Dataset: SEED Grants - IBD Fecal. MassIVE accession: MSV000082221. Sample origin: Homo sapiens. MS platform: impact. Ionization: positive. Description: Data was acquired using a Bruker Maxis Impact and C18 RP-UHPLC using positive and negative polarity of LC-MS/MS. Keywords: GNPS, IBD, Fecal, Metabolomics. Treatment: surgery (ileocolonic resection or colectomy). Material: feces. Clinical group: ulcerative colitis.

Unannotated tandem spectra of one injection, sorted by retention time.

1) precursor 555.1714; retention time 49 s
m/e = 85.0296 97.0278 143.0711 178.0526 190.0491 196.0608 199.0538 208.0612 217.0414 235.0496 259.0491 277.0600 298.0906 300.0977 303.1025 316.1047 319.0677 337.0815 338.0823 360.1182 363.1266 364.1281 379.0912 393.1345 472.1152 514.1238 515.1234 540.1736
int = 5 3 6 3 5 4 4 5 3 3 12 4 6 8 15 3 11 23 5 18 100 9 4 2 3 19 6 5

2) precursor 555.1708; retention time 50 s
m/e = 127.0395 143.0702 145.0489 196.0604 250.0715 259.0484 277.0600 298.0899 300.0981 303.1048 304.1082 316.1062 319.0702 337.0813 338.0792 340.0681 360.1174 363.1265 364.1324 514.1261 515.1280
int = 3 5 3 5 3 8 5 5 8 10 3 4 13 32 3 2 16 100 11 20 6

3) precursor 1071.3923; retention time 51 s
m/e = 97.0301 143.0706 154.0497 166.0535 185.0789 196.0603 197.0628 203.0885 220.0600 262.0717 280.0816 298.0923 299.0947 300.0976 316.1035 317.1071 318.1108 518.1923 519.1974 536.1971 537.2017 538.2017
int = 2 13 10 2 3 13 3 5 3 3 6 47 8 3 100 13 4 6 2 68 19 3

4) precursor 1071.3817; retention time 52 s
m/e = 143.0693 144.0752 154.0502 185.0817 196.0600 197.0632 203.0928 205.0746 220.0607 221.1022 280.0807 298.0936 299.0943 316.1032 317.1076 363.1258 518.1857 536.1983 537.2010 538.2004
int = 16 3 9 3 19 3 5 3 7 3 14 45 5 100 15 2 7 66 25 3

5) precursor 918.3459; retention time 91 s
m/e = 97.0277 117.0572 127.0373 143.0705 144.0705 145.0505 154.0499 173.0795 178.0525 185.0810 196.0603 203.0919 208.0569 220.0597 221.0995 244.0632 262.0704 280.0807 281.0814 298.0919 299.0942 316.1028 317.1048 318.1100 536.1915 698.2504 699.2590 918.3500
int = 5 2 2 19 2 6 14 2 2 3 12 13 2 5 4 2 6 14 2 42 6 100 16 3 3 6 3 6

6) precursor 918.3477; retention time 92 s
m/e = 97.0284 117.0555 127.0384 143.0700 145.0506 154.0494 166.0499 178.0489 185.0811 196.0600 203.0918 220.0610 221.1040 240.0258 262.0724 280.0793 298.0921 299.0947 316.1033 317.1059 318.1082 536.1977 698.2524 918.3390
int = 6 2 3 22 4 15 4 4 3 14 12 5 5 2 3 9 54 5 100 18 4 7 5 8

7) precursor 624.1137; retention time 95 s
m/e = 475.9933 477.9881 540.0061 558.0162 622.0295
int = 2 4 11 4 100

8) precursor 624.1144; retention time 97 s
m/e = 393.9706 475.9939 477.9889 540.0064 558.0159 622.0291
int = 2 2 4 11 4 100

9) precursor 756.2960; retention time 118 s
m/e = 85.0288 97.0304 127.0379 127.0733 136.0394 143.0687 145.0497 154.0488 166.0522 178.0470 185.0804 196.0604 203.0918 220.0606 221.0619 262.0675 280.0817 281.0868 298.0918 299.0952 300.0993 316.1020 317.1060 318.1139
int = 7 7 8 5 5 22 8 24 7 19 6 32 8 5 6 9 29 6 98 10 5 100 17 6

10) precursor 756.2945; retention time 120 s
m/e = 85.0293 97.0299 103.0389 127.0385 136.0428 143.0709 144.0773 145.0495 154.0497 155.0699 166.0518 178.0500 185.0830 196.0610 203.0917 204.0950 208.0612 220.0568 232.0600 262.0712 280.0797 298.0923 299.0951 316.1033 317.1068 536.2059 537.2063 756.2843
int = 5 9 4 6 4 28 3 7 25 3 10 15 8 33 12 3 8 9 3 5 14 77 11 100 17 3 3 3

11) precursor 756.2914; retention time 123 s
m/e = 85.0304 97.0286 117.0568 127.0372 143.0694 144.0756 145.0472 154.0500 155.0557 160.0393 166.0503 178.0503 185.0803 196.0605 197.0646 202.0503 203.0908 208.0615 220.0598 221.1001 262.0719 280.0817 298.0924 299.0952 300.1039 316.1029 317.1057 536.1965
int = 5 16 2 4 30 3 5 26 3 3 6 13 8 43 5 4 11 6 11 3 9 22 87 10 5 100 17 3

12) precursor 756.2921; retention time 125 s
m/e = 85.0279 97.0290 117.0550 127.0390 136.0385 143.0700 145.0486 154.0495 160.0378 166.0498 173.0798 178.0513 185.0798 196.0607 197.0615 203.0907 208.0593 220.0620 232.0614 244.0619 262.0696 280.0821 281.0872 298.0926 299.0954 316.1024 317.1055 756.2980
int = 3 13 3 7 2 25 4 21 2 7 3 12 7 35 3 11 6 7 2 3 6 19 2 82 13 100 14 3

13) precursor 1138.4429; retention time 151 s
m/e = 97.0280 143.0701 144.0736 154.0516 155.0690 173.0822 178.0505 185.0826 196.0615 203.0914 220.0637 221.1024 280.0851 281.0850 298.0941 299.0999 316.1032 317.1066 318.1102 374.1476 383.1564 441.1943 518.1945 536.1977 537.2053 698.2521 918.3415 1138.4500
int = 6 31 3 8 4 5 4 10 11 24 6 13 12 3 35 5 100 15 3 3 4 3 5 11 4 8 4 5

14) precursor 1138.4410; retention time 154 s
m/e = 97.0281 127.0375 143.0702 144.0715 145.0482 154.0508 166.0488 185.0816 196.0604 202.0500 203.0910 220.0589 221.1021 262.0721 279.1476 280.0833 298.0919 299.0965 316.1039 317.1063 383.1576 441.1989 518.1904 536.2021 537.1979 698.2523 699.2606 1138.4460
int = 4 3 25 3 6 10 3 5 5 3 16 4 17 5 2 18 34 5 100 12 5 4 3 11 2 7 3 6

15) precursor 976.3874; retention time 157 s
m/e = 97.0280 117.0543 127.0378 143.0699 144.0739 145.0494 154.0508 178.0511 185.0813 196.0605 203.0929 204.0960 220.0604 221.0635 221.1028 262.0721 279.1438 280.0821 281.0862 298.0917 299.0977 316.1042 317.1081 318.1090 518.1902 536.1974 537.2057 976.3931
int = 8 2 3 21 2 2 13 4 8 13 12 2 5 2 5 3 3 10 2 35 5 100 18 4 3 13 2 5

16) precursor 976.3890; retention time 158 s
m/e = 97.0293 143.0695 144.0766 145.0473 154.0506 166.0493 178.0506 185.0817 196.0607 203.0933 220.0623 221.1054 244.0669 262.0725 280.0812 298.0944 299.0993 316.1040 317.1067 318.1114 518.1952 536.1998 756.3002 976.3950
int = 6 24 3 5 11 3 5 7 15 12 7 5 2 4 13 38 8 100 15 3 2 11 3 4

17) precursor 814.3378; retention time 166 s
m/e = 113.0606 117.0547 127.0383 136.0378 143.0712 144.0762 145.0529 154.0493 155.0678 161.0831 166.0520 178.0512 185.0795 196.0610 197.0625 203.0936 208.0595 220.0610 244.0643 261.1305 262.0731 280.0804 281.0887 298.0928 299.0983 316.1043 317.1079 536.2004
int = 8 3 9 4 29 4 6 20 6 6 4 4 14 31 5 6 4 11 4 4 14 23 4 79 11 100 22 8

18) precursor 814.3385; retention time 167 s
m/e = 85.0307 97.0299 101.0606 113.0605 127.0390 143.0704 154.0503 155.0722 166.0490 178.0483 185.0811 196.0624 203.0933 208.0607 220.0679 221.0610 232.0620 262.0717 280.0846 298.0932 299.0953 316.1032 317.1096 814.3395
int = 4 9 4 6 4 27 24 4 5 12 12 26 9 4 6 4 4 6 22 79 12 100 21 4

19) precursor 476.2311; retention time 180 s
m/e = 145.0269 177.0550 221.0821 222.0842 417.1593
int = 5 12 100 12 5

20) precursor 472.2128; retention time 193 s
m/e = 124.0764 138.0905 182.0834 215.1430 281.0960 299.1041 300.1065 317.1152 318.1188 335.1247
int = 5 3 6 3 6 40 8 100 18 9

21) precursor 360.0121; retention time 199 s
m/e = 106.0673 134.0607 135.0655 162.0557 163.0586 180.0669 181.0697
int = 5 7 2 100 10 65 7

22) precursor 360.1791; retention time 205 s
m/e = 162.0562 163.0601 180.0660 331.1774 357.6677 360.1804
int = 100 11 51 10 16 16

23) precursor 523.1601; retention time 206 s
m/e = 120.0447 136.0408 148.0405 153.0435 154.0521 166.0513 167.0540 190.0474 194.0463 200.0330 206.0820 218.0450 220.0626 236.0594 237.0628 254.0674 255.0711 264.0517 282.0652 283.0672 312.1101 330.1212 331.1280 447.1109 477.1530 489.0416 507.0536 508.0525
int = 5 6 59 6 7 82 6 4 4 3 5 12 5 31 5 100 17 4 15 5 3 12 3 6 12 18 20 6

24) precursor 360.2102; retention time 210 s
m/e = 162.0558 180.0702 207.0539 277.0965 337.1703
int = 80 56 76 100 61

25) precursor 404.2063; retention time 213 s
m/e = 331.1794 347.1720 359.2505 369.0922 391.1981 401.1999 401.7018 402.2002 404.2053
int = 10 6 7 6 8 9 16 9 100

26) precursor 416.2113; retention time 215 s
m/e = 107.0503 121.0290 147.0465 148.0443 165.0559 166.0597 167.0625 192.0438 207.0668 208.0728 211.0769 225.0926 239.0712 240.0771 251.0941 252.0972 253.0907 254.0881 256.0749 271.0974 272.1019 294.1607 313.1102 357.1378 358.0926 358.1383 359.1394 416.2083
int = 20 17 6 2 100 12 3 3 88 10 15 5 15 4 46 6 4 4 3 10 4 2 4 64 2 10 3 7

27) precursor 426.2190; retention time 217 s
m/e = 309.0525 349.1891 401.2022 423.2098 423.7103 424.2170 426.2192
int = 4 4 4 9 10 4 100

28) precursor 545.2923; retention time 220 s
m/e = 89.0600 133.0882 155.0743 173.0778 177.1140 180.1031 217.1057 251.0834 261.1327 277.0984 305.1591 349.1852 365.1564 393.2137 437.2460 481.2681 520.2592 520.7756 521.2706 542.2836 542.7870 543.2888 543.7847 545.2916
int = 4 8 3 2 2 1 2 2 3 2 5 3 1 5 3 2 2 2 1 32 23 13 2 100

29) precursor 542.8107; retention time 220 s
m/e = 87.0442 89.0613 133.0873 177.1113 217.1076 261.1353 349.1938 393.2199 437.2408 481.2733 520.2701
int = 42 100 57 34 37 69 78 98 87 47 95

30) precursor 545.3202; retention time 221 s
m/e = 89.0600 111.0432 133.0890 137.0628 155.0731 177.1143 195.1245 199.0985 243.1257 287.1591 393.2125 437.2367 520.2778 542.2839 542.7808 543.2819
int = 69 28 100 13 29 27 24 32 13 16 18 16 14 78 51 27

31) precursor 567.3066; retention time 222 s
m/e = 89.0602 133.0881 155.0737 173.0766 177.1146 180.1052 195.1232 217.1087 243.1268 261.1335 277.0976 287.1538 305.1596 331.1804 349.1896 375.2104 393.2143 433.2148 437.2419 521.2669 542.2841 564.2964 564.7981 565.2986 565.7971 567.3055
int = 2 5 1 1 2 1 1 2 2 2 1 1 2 1 2 1 4 1 3 1 2 30 18 10 3 100

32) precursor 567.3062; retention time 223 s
m/e = 89.0615 111.0473 113.0623 133.0881 155.0715 177.1141 195.1255 217.1084 233.0700 251.0814 261.1368 277.0973 305.1613 321.1241 349.1885 393.2175 394.2173 437.2391 481.2661 503.2538 542.2838 542.7847 564.2962 564.7984 565.3008 565.8060 567.3041
int = 6 2 1 7 2 2 2 3 2 2 4 2 4 2 4 4 2 5 2 2 3 2 30 19 11 2 100

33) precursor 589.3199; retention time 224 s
m/e = 87.0471 89.0608 111.0453 133.0867 144.0775 155.0725 173.0782 177.1117 199.0988 217.1091 243.1257 261.1342 287.1523 305.1600 349.1878 371.1802 375.2108 393.2144 437.2401 481.2631 525.2949 564.2954 565.2974 586.3091 586.8118 587.3126 587.8103 589.3191
int = 1 4 1 4 1 1 1 2 1 2 1 2 1 3 3 1 1 4 4 1 1 3 2 35 22 9 3 100

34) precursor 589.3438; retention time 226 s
m/e = 87.0472 89.0617 95.0491 99.0445 111.0437 113.0615 131.0710 133.0874 134.0880 137.0602 155.0740 173.0807 177.1146 179.1275 199.0977 243.1234 261.1325 287.1531 349.1857 375.2066 393.2162 437.2375 481.2649 564.2968 565.2988 586.3102 586.8122 587.3135
int = 14 44 9 11 19 11 10 73 12 17 17 8 35 7 12 13 12 8 15 7 9 10 10 8 7 100 64 25

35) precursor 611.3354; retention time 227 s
m/e = 89.0608 99.0456 111.0458 133.0870 155.0718 177.1134 217.1061 261.1336 287.1450 305.1600 331.1769 349.1890 393.2150 437.2431 481.2681 525.2938 586.3064 586.8116 608.3227 608.8258 609.3251 609.8283 611.3307
int = 3 1 1 5 2 2 1 2 1 2 1 3 3 3 1 1 2 1 34 20 11 4 100

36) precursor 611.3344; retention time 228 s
m/e = 89.0609 111.0451 131.0751 133.0866 137.0595 147.0485 155.0690 177.1154 199.1002 205.0906 217.1104 243.1256 261.1326 287.1527 305.1611 349.1850 393.2166 437.2426 481.2674 482.2716 525.3043 586.3085 586.8177 608.3220 608.8259 609.3246 609.8287 611.3320
int = 6 2 1 7 1 1 1 3 1 2 1 1 2 2 3 3 5 3 2 1 1 2 1 31 21 10 2 100

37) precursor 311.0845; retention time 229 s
m/e = 92.0509 108.0457 109.0495 110.0598 127.0523 141.0540 154.0622 155.0703 156.0135 156.0784 157.0147 157.0489 157.0827 173.0582 218.0260 230.0827 245.1068 311.0840
int = 8 33 2 2 3 4 12 11 37 100 3 2 7 6 8 4 10 18

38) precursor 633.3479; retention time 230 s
m/e = 87.0459 89.0599 133.0878 137.0628 155.0714 177.1155 199.0985 217.1081 243.1266 261.1352 287.1487 305.1603 349.1883 393.2137 437.2424 438.2399 481.2694 525.2965 569.3200 591.3109 608.3272 608.8267 609.3176 630.3389 630.8391 631.3400 631.8391 633.3461
int = 1 3 5 1 1 2 1 1 1 1 1 3 2 2 4 1 2 1 1 1 2 1 1 24 18 8 2 100

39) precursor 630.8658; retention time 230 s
m/e = 87.0435 89.0617 99.0463 111.0456 131.0708 133.0871 137.0606 155.0740 175.0990 177.1122 199.0997 217.1082 261.1338 277.1014 283.1799 287.1552 305.1615 331.1786 349.1862 393.2155 437.2414 438.2392 459.2265 481.2666 525.2953 547.2733 608.3254 608.8183
int = 14 57 19 12 19 100 14 13 15 30 18 19 29 13 12 19 40 21 44 58 75 12 12 59 24 13 16 22

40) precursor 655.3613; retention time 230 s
m/e = 87.0472 89.0603 95.0503 133.0875 137.0606 157.0889 177.1144 217.1068 243.1257 261.1299 283.1755 287.1500 305.1609 349.1892 375.2041 393.2188 437.2424 479.2467 481.2685 483.2766 525.2958 630.3388 630.8309 652.3506 652.8516 653.3530 653.8566 655.3600
int = 1 5 1 8 1 1 4 1 1 2 1 2 2 4 1 2 3 1 2 1 1 2 1 29 16 11 3 100

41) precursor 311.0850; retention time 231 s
m/e = 92.0510 108.0454 109.0485 110.0616 127.0513 141.0549 154.0631 155.0705 156.0131 156.0785 157.0164 157.0499 157.0814 173.0602 218.0258 230.0824 245.1056 246.1088 311.0852
int = 9 37 3 3 4 5 12 8 35 100 3 4 6 7 9 4 11 2 17

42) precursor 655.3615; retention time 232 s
m/e = 87.0468 89.0608 133.0873 137.0608 155.0707 177.1147 199.0982 217.1070 243.1255 261.1360 287.1539 305.1604 331.1761 349.1883 393.2115 394.2148 437.2419 463.2557 481.2641 525.2955 526.2983 591.3012 630.3273 652.3512 652.8514 653.3522 653.8537 655.3603
int = 1 3 5 1 1 2 1 1 1 2 1 1 1 2 3 1 2 1 2 2 1 1 1 28 17 8 3 100

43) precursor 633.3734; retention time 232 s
m/e = 87.0464 89.0611 111.0461 113.0630 131.0721 133.0872 137.0606 155.0704 157.0900 175.1016 177.1140 199.1022 201.1174 243.1232 261.1365 283.1790 287.1534 311.0909 331.1728 333.0612 349.1882 375.2039 393.2176 437.2441 630.3360 630.8374 631.3451 631.8401
int = 14 52 17 6 12 100 12 15 10 15 28 9 7 11 7 14 12 7 8 6 7 13 11 7 56 39 19 9

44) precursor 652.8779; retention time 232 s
m/e = 87.0458 89.0606 131.0708 133.0873 155.0713 175.0977 177.1151 195.1256 199.0987 217.1073 243.1254 261.1341 287.1573 305.1566 331.1757 349.1885 375.2014 393.2144 394.2192 419.2307 437.2389 438.2457 481.2681 482.2698 525.2980 569.3176 630.3366 630.8375
int = 10 46 11 100 19 11 32 11 18 13 18 30 12 38 10 31 10 44 10 14 49 12 46 11 24 16 15 13

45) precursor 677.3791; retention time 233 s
m/e = 89.0606 95.0498 111.0478 131.0785 133.0876 155.0698 175.0970 177.1147 199.0995 217.1092 261.1311 305.1589 349.1966 375.2014 393.2141 394.2271 437.2400 438.2434 481.2626 525.2935 591.3069 652.3528 652.8535 674.3638 674.8655 675.3653 675.8666 677.3735
int = 6 1 1 1 8 1 1 2 1 1 1 3 1 1 2 1 2 1 2 1 1 1 1 23 17 7 4 100

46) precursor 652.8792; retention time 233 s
m/e = 87.0464 89.0601 111.0456 113.0611 131.0714 133.0878 155.0738 177.1150 195.1249 199.1008 201.1123 225.1101 239.1526 243.1252 261.1310 283.1753 287.1527 305.1587 327.2059 331.1772 349.1863 375.2056 393.2139 437.2420 481.2620 507.2845 525.2960 569.3199
int = 22 73 20 7 13 100 19 37 8 19 7 7 11 10 12 10 18 13 11 10 20 22 24 30 14 8 9 8

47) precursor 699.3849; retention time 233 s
m/e = 87.0461 89.0606 133.0882 137.0617 177.1101 261.1336 287.1504 305.1592 349.1873 393.2122 437.2381 481.2647 482.2738 503.2506 525.2891 526.2915 653.3477 663.3481 696.3784 696.8778 697.3803 697.8745 699.3853
int = 2 3 7 2 3 2 3 3 2 3 5 4 2 1 4 1 1 2 26 14 13 3 100

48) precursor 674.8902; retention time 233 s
m/e = 89.0611 111.0449 113.0613 133.0869 137.0619 144.0747 155.0695 177.1133 199.0999 217.1072 261.1362 262.1454 287.1522 305.1629 331.1815 349.1900 375.1971 393.2145 419.2256 437.2417 481.2678 482.2708 525.2979 526.3018 569.3227 652.3464 671.4199 672.4144
int = 36 16 10 100 13 10 9 25 11 10 19 8 12 22 12 21 10 33 9 36 39 12 22 8 11 19 14 9

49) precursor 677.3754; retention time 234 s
m/e = 89.0607 111.0429 133.0876 134.0877 155.0721 177.1146 199.0979 217.1037 221.1406 239.1506 243.1257 261.1320 287.1512 305.1617 349.1865 393.2139 419.2306 437.2392 481.2709 482.2750 525.2955 569.3256 652.8434 674.3643 674.8652 675.3669 675.8668 677.3720
int = 6 1 8 1 3 3 2 1 1 1 2 1 1 3 3 3 1 5 3 1 3 2 1 25 20 10 2 100

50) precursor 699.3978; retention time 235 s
m/e = 87.0437 89.0609 131.0699 133.0871 144.0762 155.0749 177.1141 221.1432 243.1272 261.1346 305.1608 349.1892 393.2126 394.2157 419.2300 437.2435 438.2424 481.2698 482.2700 507.2881 525.2975 569.3198 674.3685 674.8724 696.3771 696.8798 697.3812 697.8859
int = 4 12 4 33 4 5 15 4 4 5 8 11 9 4 4 10 4 9 6 4 9 5 4 3 100 77 37 12

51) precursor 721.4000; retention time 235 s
m/e = 89.0611 111.0468 131.0742 133.0871 177.1144 261.1347 349.1895 375.2048 393.2110 419.2332 437.2455 481.2697 525.2929 526.2971 696.3792 707.3651 718.3890 718.8928 719.3937 719.8832 721.3983
int = 10 2 2 13 4 3 6 2 3 2 4 10 4 2 4 2 26 17 9 2 100
